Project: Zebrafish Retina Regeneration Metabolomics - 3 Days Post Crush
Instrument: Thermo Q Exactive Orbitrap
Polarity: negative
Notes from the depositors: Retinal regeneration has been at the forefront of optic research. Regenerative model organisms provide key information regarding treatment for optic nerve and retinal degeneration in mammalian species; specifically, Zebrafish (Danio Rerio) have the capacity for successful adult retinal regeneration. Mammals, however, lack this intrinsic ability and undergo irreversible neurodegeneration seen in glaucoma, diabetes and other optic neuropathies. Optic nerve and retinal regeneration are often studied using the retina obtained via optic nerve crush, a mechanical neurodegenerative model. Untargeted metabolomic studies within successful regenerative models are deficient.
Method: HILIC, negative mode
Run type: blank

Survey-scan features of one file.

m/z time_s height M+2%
373.898 470 3.5e4 -
165.040 471 8.0e4 -
216.928 471 4.5e4 -
163.040 471 3.3e4 -
513.840 471 3.2e4 -
274.907 471 3.0e4 -
313.907 471 2.8e4 -
294.951 471 2.7e4 -
171.027 471 2.7e4 -
334.874 472 6.8e4 -
132.029 472 4.8e4 -
311.957 472 4.0e4 -
336.911 472 3.4e4 -
116.914 472 3.1e4 -
153.030 472 2.8e4 -
208.046 472 2.3e4 -
119.932 473 3.3e4 -
193.911 473 3.3e4 -
412.851 473 3.3e4 -
216.013 473 3.2e4 -
139.014 473 2.3e4 -
126.019 474 2.9e4 -
99.008 475 7.4e4 -
258.978 475 2.5e4 -
173.004 475 2.1e4 -
99.925 476 1.4e5 -
154.998 476 3.7e4 -
270.927 476 2.8e4 -
135.019 476 2.8e4 -
116.021 476 2.7e4 -
172.953 477 3.9e4 -
215.859 477 2.6e4 -
450.822 477 2.2e4 -
295.912 478 7.5e4 -
274.892 478 3.2e4 -
160.943 478 2.8e4 -
278.931 478 2.4e4 -
218.858 478 2.1e4 -
99.008 479 7.7e4 -
205.160 479 2.9e4 -
208.098 479 2.4e4 -
318.981 480 2.6e4 -
162.067 480 2.5e4 -
269.213 480 2.4e4 -
449.825 481 2.4e4 -
135.103 481 2.3e4 -
74.024 481 2.2e4 -
104.024 482 2.2e5 -
332.851 482 3.6e4 -
121.943 482 3.0e4 -
159.893 482 2.7e4 -
231.979 483 6.4e4 -
160.051 484 2.7e4 -
211.931 485 7.3e4 -
92.024 485 4.1e4 -
125.024 485 3.3e4 -
78.958 486 5.6e4 -
430.870 486 5.0e4 -
96.975 486 4.7e4 -
260.976 486 3.9e4 -
233.983 486 2.9e4 -
147.029 487 1.1e5 -
132.953 487 5.9e4 -
232.931 487 3.3e4 -
232.920 487 3.1e4 -
128.017 487 2.3e4 -
278.001 488 4.0e4 -
376.892 488 3.5e4 -
130.095 488 3.2e4 -
155.065 488 2.8e4 -
513.840 488 2.8e4 -
225.062 488 2.7e4 -
163.024 490 5.4e4 -
195.051 490 5.0e4 -
172.954 490 3.6e4 -
163.040 490 2.4e4 -
159.893 491 3.4e4 -
146.053 491 3.2e4 -
316.925 491 2.9e4 -
80.916 491 2.8e4 -
166.050 491 2.2e4 -
116.931 492 4.7e4 -
119.036 492 3.2e4 -
221.182 492 2.9e4 -
270.927 492 2.8e4 -
314.983 492 2.7e4 -
143.034 492 2.5e4 -
187.134 492 2.3e4 -
119.932 492 2.1e4 -
130.058 494 3.8e4 -
121.943 494 2.7e4 -
247.171 494 2.5e4 -
132.953 495 6.7e4 -
194.111 495 4.5e4 -
127.003 495 2.2e4 -
213.908 496 7.0e4 -
229.930 496 3.3e4 -
135.018 496 2.8e4 -
352.884 496 2.7e4 -
270.004 496 2.4e4 -
